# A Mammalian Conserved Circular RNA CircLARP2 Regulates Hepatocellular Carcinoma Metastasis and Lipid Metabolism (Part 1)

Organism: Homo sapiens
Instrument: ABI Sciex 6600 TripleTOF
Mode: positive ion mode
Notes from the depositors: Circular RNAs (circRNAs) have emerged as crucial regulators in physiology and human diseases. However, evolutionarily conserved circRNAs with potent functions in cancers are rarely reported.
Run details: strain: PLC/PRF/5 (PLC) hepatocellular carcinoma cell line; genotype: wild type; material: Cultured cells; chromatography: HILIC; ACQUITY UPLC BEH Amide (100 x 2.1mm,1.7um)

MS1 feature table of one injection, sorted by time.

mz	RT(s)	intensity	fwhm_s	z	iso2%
784.582	722	7.5e6	9	1	-
756.633	722	5.4e6	6	1	-
810.636	722	5.4e6	15	-	-
575.537	722	4.7e6	7	1	-
765.642	722	4.4e6	6	-	-
630.617	722	3.5e6	7	1	-
826.626	722	3.0e6	8	-	-
681.580	722	2.4e6	9	1	-
773.652	722	2.3e6	5	-	-
847.687	722	2.2e6	6	-	-
690.566	722	2.1e6	7	1	-
482.323	722	2.0e6	5	-	-
310.310	722	1.7e6	7	-	-
1116.776	722	1.6e6	7	1	-
852.647	722	1.5e6	9	1	-
689.553	722	1.5e6	7	-	-
618.581	722	1.4e6	9	-	-
1359.847	723	1.7e7	8	1	38
738.623	723	8.5e6	6	1	-
1462.119	723	7.3e6	7	1	47
1319.854	723	3.3e6	7	1	-
784.522	723	2.7e6	10	1	-
1488.135	723	1.7e6	8	1	76
1354.892	723	1.6e6	7	1	-
779.620	723	1.5e6	15	-	-
803.678	723	1.3e6	8	-	-
796.583	724	9.6e6	6	1	-
1485.948	724	5.2e6	6	1	40
308.294	724	4.5e6	9	1	-
600.570	724	4.2e6	6	1	-
576.570	724	3.5e6	6	1	-
1542.146	724	2.0e6	5	1	-
1568.168	724	1.9e6	8	1	-
643.565	724	1.8e6	6	1	-
1594.210	724	1.7e6	9	1	55
1490.905	724	1.1e7	7	1	38
574.555	724	7.4e6	6	1	-
874.666	724	7.1e6	9	1	-
1450.912	724	4.3e6	6	1	36
890.662	724	4.1e6	10	1	-
688.550	724	3.8e6	6	-	-
655.565	724	3.2e6	6	1	-
703.574	724	2.0e6	20	1	-
1513.983	724	1.8e6	7	1	-
592.565	724	1.7e6	6	-	-
1311.849	725	5.8e6	7	-	-
262.252	725	1.3e6	6	-	-
1630.977	725	1.3e6	15	-	-
1333.831	726	5.0e6	8	-	-
739.570	726	2.6e6	7	1	-
826.661	726	2.5e6	19	-	-
537.523	726	2.0e6	6	-	-
366.139	726	1.6e6	7	-	-
819.286	726	1.5e6	4	-	-
866.662	727	1.6e7	13	1	15
616.602	727	3.1e6	8	1	-
383.330	727	1.2e6	17	-	-
1631.979	728	1.2e6	10	-	-
790.656	728	6.9e6	7	1	-
958.717	728	5.4e6	7	1	23
1312.852	728	4.3e6	8	1	-
1334.835	728	3.7e6	7	1	-
940.707	728	2.9e6	7	1	27
980.700	728	2.9e6	7	1	-
1257.784	728	2.0e6	7	1	33
1265.844	729	1.4e7	7	1	29
831.694	729	1.3e7	12	1	16
780.589	729	1.1e7	18	-	-
808.664	729	6.6e6	7	1	11
870.634	729	4.0e6	13	1	-
831.652	729	3.6e6	13	-	-
628.602	729	3.5e6	8	1	-
794.686	729	3.4e6	7	1	-
990.743	729	3.0e6	6	1	-
818.642	729	2.9e6	10	1	-
837.618	729	2.8e6	8	-	-
647.500	729	2.3e6	7	1	-
666.638	729	1.9e6	6	1	-
811.601	729	1.6e6	12	-	-
632.633	730	5.5e6	7	1	12
642.544	730	3.1e6	8	1	-
1287.826	730	3.1e6	7	1	29
768.587	731	8.7e6	13	1	-
385.273	731	5.4e6	12	1	-
625.518	731	3.6e6	7	1	-
1247.834	731	3.1e6	7	1	38
893.680	731	2.0e6	17	-	-
764.638	732	3.8e6	8	-	-
1571.277	732	3.6e6	6	1	60
1519.224	732	2.8e6	5	-	-
1574.244	732	2.0e6	8	-	-
1602.266	732	1.3e6	8	-	-
742.573	733	8.8e6	10	1	-
1570.251	733	1.8e6	5	-	-
1544.235	734	8.3e6	7	1	72
824.612	734	7.9e6	9	1	-
820.618	734	5.3e6	23	-	-
798.600	734	5.0e6	11	-	-
810.576	734	4.0e6	7	1	-
892.677	734	3.8e6	17	-	-
850.627	734	2.5e6	11	1	-
1575.247	734	2.5e6	7	1	-
852.674	734	2.3e6	9	1	-
657.581	734	2.3e6	9	1	-
805.679	734	2.2e6	8	1	-
735.529	734	1.7e6	8	1	-
1601.268	734	1.7e6	7	-	-
651.534	734	1.5e6	5	-	-
1214.771	734	1.5e6	8	-	-
1566.210	734	1.4e6	6	1	97
668.560	734	1.2e6	8	-	-
1175.813	735	1.7e7	7	1	33
1192.838	735	2.2e6	7	1	-
830.604	735	1.5e6	8	1	-
1158.806	736	3.1e6	5	1	-
603.495	736	2.1e6	7	1	-
663.571	736	1.6e6	7	1	-
835.665	736	1.4e6	13	-	-
804.588	737	2.0e7	7	1	-
1520.236	737	3.6e6	6	1	54
1213.768	737	1.9e6	7	-	-
826.571	737	1.8e6	7	1	-
1220.871	737	1.8e6	9	1	42
825.686	738	1.1e7	9	1	-
814.685	738	6.6e6	16	1	-
781.592	738	5.4e6	18	-	-
1054.706	738	1.7e6	7	1	-
847.667	738	1.4e6	7	-	-
274.273	738	1.4e6	58	-	-
1149.797	740	5.2e6	8	1	-
956.733	740	1.8e6	9	1	-
310.310	740	1.7e6	6	-	-
1131.785	740	1.5e6	4	1	-
665.490	740	1.5e6	9	-	-
590.547	740	1.4e6	5	-	-
565.566	740	1.4e7	7	1	10
1171.779	740	1.1e7	7	1	16
568.565	740	6.4e6	7	1	9
626.586	740	4.8e6	7	1	-
613.555	740	2.2e6	8	-	-
776.558	740	2.2e6	7	-	-
629.511	740	2.0e6	7	-	-
587.547	740	2.0e6	6	1	-
610.623	740	1.9e6	5	1	-
666.581	740	1.7e6	12	1	-
974.744	740	1.6e6	11	-	-
827.691	740	1.5e6	11	-	-
644.596	740	1.4e6	11	1	-
550.555	740	1.3e6	7	1	-
1179.844	742	4.4e6	8	1	37
609.523	742	1.3e6	10	-	-
264.268	743	1.0e7	9	1	-
854.662	743	8.0e6	10	1	16
627.534	743	7.9e6	10	1	15
954.723	743	7.3e6	7	1	-
648.628	743	4.7e6	7	1	10
1151.810	743	3.7e6	8	1	-
792.671	743	3.5e6	7	1	-
672.591	743	3.0e6	7	1	-
341.304	743	1.9e6	10	-	-
311.236	743	1.6e6	9	-	-
810.680	743	1.3e6	6	-	-
649.515	744	9.7e6	8	1	12
631.565	744	8.8e6	8	1	15
612.607	744	6.2e6	6	1	12
972.733	744	5.7e6	7	1	-
644.561	744	5.3e6	6	1	-
646.612	744	4.9e6	6	1	-
1172.734	744	3.0e6	6	1	-
675.531	744	1.9e6	10	1	-
653.549	744	1.9e6	8	1	-
1549.269	744	1.8e6	7	-	-
686.605	744	1.6e6	6	1	-
669.544	744	1.4e6	7	1	-
670.576	744	1.3e6	6	-	-
1470.939	744	1.3e6	8	-	-
876.683	744	2.6e6	11	1	-
665.586	744	1.9e6	7	-	-
686.571	745	2.2e6	9	1	-
691.527	746	1.9e6	11	1	-
1548.266	746	1.5e6	8	-	-
828.587	746	1.3e6	7	-	-
1153.826	747	2.7e6	7	1	-
586.591	747	2.0e6	7	1	-
1125.796	747	1.4e6	4	1	-
916.677	748	1.5e7	9	1	-
604.602	748	1.5e7	7	1	14
1090.760	748	1.3e7	7	1	30
872.649	748	5.5e6	8	1	-
860.651	748	4.5e6	7	1	-
846.634	748	4.1e6	8	1	-
812.589	748	3.1e6	8	1	-
761.623	748	3.0e6	16	-	-
928.707	748	2.6e6	8	1	-
1146.725	748	2.5e6	5	1	-
620.596	748	2.4e6	10	1	-
810.597	748	2.3e6	21	-	-
794.565	748	2.0e6	8	1	-
737.544	748	1.5e6	9	1	-
938.660	748	1.5e6	8	-	-
1361.862	748	1.4e6	8	1	-
821.616	748	1.4e6	8	-	-
766.653	748	1.4e6	7	1	-
588.571	748	2.7e6	6	1	-
708.509	748	1.3e6	22	-	-
602.547	750	2.9e6	7	-	-
580.565	750	1.8e6	6	1	-
562.555	751	5.9e6	7	1	6
795.644	751	1.6e6	7	-	-
942.693	751	1.5e6	9	1	-
726.539	752	3.8e6	6	1	-
890.661	752	3.2e6	8	1	-
563.538	752	3.0e6	8	-	-
819.650	753	8.6e6	6	1	-
787.638	753	3.3e6	11	-	-
782.564	753	3.1e6	29	-	-
1434.125	753	2.3e6	6	1	36
573.899	753	2.0e6	5	-	-
1373.863	753	1.7e6	5	1	35
834.622	753	1.5e6	5	1	-
778.654	754	1.1e7	6	1	18
622.612	755	1.0e7	7	1	10
796.664	755	8.0e6	6	1	12
666.638	755	6.9e6	5	1	10
828.690	755	5.7e6	6	1	17
616.601	755	4.9e6	6	1	12
619.565	755	4.5e6	6	1	14
798.598	755	4.3e6	5	1	-
568.566	755	3.1e6	6	1	-
367.320	755	2.3e6	7	1	-
778.570	755	2.2e6	8	1	-
657.581	755	1.8e6	5	1	-
831.694	755	1.6e6	9	1	-
1486.155	755	1.6e6	5	1	47
1530.221	755	1.4e6	7	1	-
768.521	755	1.4e6	7	1	-
564.542	755	1.4e6	8	-	-
364.260	755	1.4e6	8	-	-
623.500	755	1.3e6	6	-	-
1482.122	755	1.2e6	6	-	-
826.665	755	1.5e7	8	1	-
392.292	755	1.3e7	7	1	-
1460.140	755	9.8e6	6	1	43
802.688	755	9.0e6	5	1	-
614.586	755	6.8e6	5	1	-
462.297	755	4.3e6	6	1	-
294.315	755	3.3e6	8	-	-
632.596	755	2.0e6	5	-	-
1483.123	755	1.8e6	5	-	-
651.552	755	1.6e6	5	1	-
786.252	755	1.5e6	3	1	-
709.514	755	1.4e6	5	1	-
693.539	755	1.2e6	5	-	-
792.634	756	3.6e6	12	1	85
1347.847	756	2.4e6	5	1	-
770.648	756	1.8e6	5	-	-
625.443	757	1.5e7	5	1	-
786.636	757	1.4e7	20	-	-
780.589	757	1.3e7	6	1	12
944.709	757	6.5e6	7	1	-
1227.897	757	5.3e6	4	1	30
641.417	757	4.1e6	5	1	-
1017.791	757	3.7e6	5	1	-
1010.688	757	2.7e6	5	-	-
654.579	757	2.6e6	5	1	-
862.666	757	5.9e6	8	1	-
591.495	757	5.6e6	4	1	-
1702.299	757	3.9e6	5	1	51
752.637	757	2.3e6	6	1	-
1325.866	757	2.2e6	5	1	-
640.622	757	1.9e6	5	-	-
810.682	757	1.9e6	6	-	-
639.569	757	1.6e6	6	-	-
264.268	758	9.3e6	9	1	-
612.607	758	7.8e6	6	1	-
1565.231	758	2.3e6	5	1	-
393.226	758	2.0e6	6	-	-
793.674	758	1.7e6	4	-	-
308.294	758	1.4e6	9	-	-
1543.248	759	9.7e6	6	1	55
648.627	759	7.8e6	9	1	-
776.673	759	2.8e6	5	-	-
1786.416	759	2.7e6	3	-	-
777.596	759	2.0e6	4	-	-
1613.330	759	2.0e6	6	1	-
792.670	759	1.9e6	5	-	-
707.575	759	1.5e6	7	-	-
812.612	760	1.9e6	8	-	-
633.628	760	1.6e6	3	-	-
832.655	761	4.0e6	9	2	-
790.630	761	1.8e7	10	1	-
795.673	761	1.2e7	8	1	-
551.503	761	5.8e6	9	1	-
912.601	761	4.9e6	4	1	-
1638.851	761	3.1e6	4	-	-
840.137	761	2.3e6	7	1	-
1637.342	761	1.9e6	8	-	-
565.554	761	1.6e6	4	-	-
426.318	761	1.6e6	7	-	-
604.601	762	1.8e7	7	1	14
1655.338	762	5.4e6	9	1	53
1648.341	762	5.2e6	6	1	53
1638.346	762	4.0e6	6	-	-
968.700	762	2.9e6	9	-	-
586.591	762	2.2e6	6	-	-
226.120	762	2.1e6	10	-	-
1587.307	762	1.9e6	8	1	-
1242.502	762	1.8e6	6	-	-
1573.263	762	1.6e6	8	-	-
203.542	762	1.4e6	4	-	-
203.547	762	1.2e6	5	-	-
928.707	763	1.6e7	7	1	22
851.635	763	7.9e6	12	1	-
845.672	764	5.8e6	10	-	-
217.859	764	1.7e6	13	-	-
1137.804	765	3.2e6	6	-	-
969.704	765	1.8e6	9	-	-
616.572	765	1.4e6	6	-	-
769.657	766	4.6e6	7	-	-
1622.325	766	2.2e6	8	1	-
615.569	766	2.1e6	19	-	-
650.643	766	2.1e6	10	-	-
419.314	766	1.4e6	10	-	-
1630.332	767	6.5e6	9	1	-
1404.172	767	1.9e6	4	1	-
1605.314	767	1.5e6	7	-	-
1574.331	767	7.7e6	6	1	62
1136.802	767	4.8e6	6	-	-
825.620	767	4.7e6	8	1	-
662.570	767	4.1e6	7	1	-
1110.785	767	1.9e6	6	-	-
874.630	767	1.8e6	4	-	-
892.677	768	1.1e7	9	1	24
341.305	768	3.2e6	7	-	-
770.661	768	2.7e6	7	-	-
720.587	768	2.4e6	4	-	-
848.615	768	2.1e6	5	-	-
311.257	768	1.4e6	8	-	-
744.553	768	1.2e6	7	-	-
313.273	769	1.5e7	7	1	-
612.555	769	1.2e7	7	1	10
782.604	769	4.7e6	8	1	-
750.576	769	3.6e6	6	1	-
629.548	769	2.0e6	13	-	-
661.612	769	1.5e6	13	-	-
603.534	770	2.0e7	8	1	13
638.571	770	1.6e7	8	1	13
838.628	770	1.5e7	9	1	-
633.484	770	5.3e6	4	1	-
918.692	770	3.8e6	9	1	-
1430.187	770	2.6e6	9	1	36
1212.033	770	2.6e6	5	1	-
575.501	770	2.6e6	10	1	-
667.526	770	2.3e6	6	1	-
660.504	770	2.3e6	7	-	-
818.606	770	1.8e6	6	-	-
794.602	770	1.6e6	18	-	-
1111.789	770	1.4e6	6	-	-
808.619	770	1.3e6	10	-	-
864.643	771	1.2e7	12	1	-
789.619	771	3.5e6	42	-	-
1238.048	771	3.2e6	4	1	41
846.622	771	2.8e6	16	1	-
1163.813	771	2.0e6	6	-	-
666.602	771	1.8e6	8	1	-
822.634	771	1.6e6	10	-	-
764.641	771	1.6e6	6	-	-
994.715	772	4.8e6	6	1	-
820.657	773	3.6e6	13	1	-
1148.801	773	3.4e6	7	1	40
1185.795	773	1.8e6	4	1	-
1264.064	773	1.7e6	5	1	-
659.500	773	4.8e6	9	-	-
1170.785	773	1.7e6	6	1	36
1130.792	773	1.4e6	6	1	-
644.632	773	1.2e6	8	-	-
1627.364	774	3.2e6	7	-	-
861.681	774	2.8e6	11	1	-
1456.202	774	2.3e6	6	1	-
582.581	774	1.3e6	6	-	-
776.591	775	3.0e6	8	1	-
552.571	775	2.4e6	5	1	-
796.618	775	1.8e6	13	1	-
897.638	775	1.8e6	11	1	-
784.617	775	1.4e6	11	1	-
851.636	776	8.9e6	6	1	25
827.668	776	5.0e6	6	1	-
890.659	776	4.8e6	11	1	-
787.605	776	3.3e6	20	-	-
903.652	776	3.0e6	8	1	-
782.566	776	2.8e6	18	1	-
771.638	776	2.3e6	6	-	-
251.200	776	2.2e6	329	-	-
848.652	776	1.9e6	8	1	-
768.587	776	1.6e6	14	-	-
900.683	776	1.5e6	6	1	-
766.571	776	1.4e6	16	1	-
808.581	776	1.4e6	13	-	-
601.516	776	1.3e6	14	-	-
1122.786	777	1.3e7	6	1	27
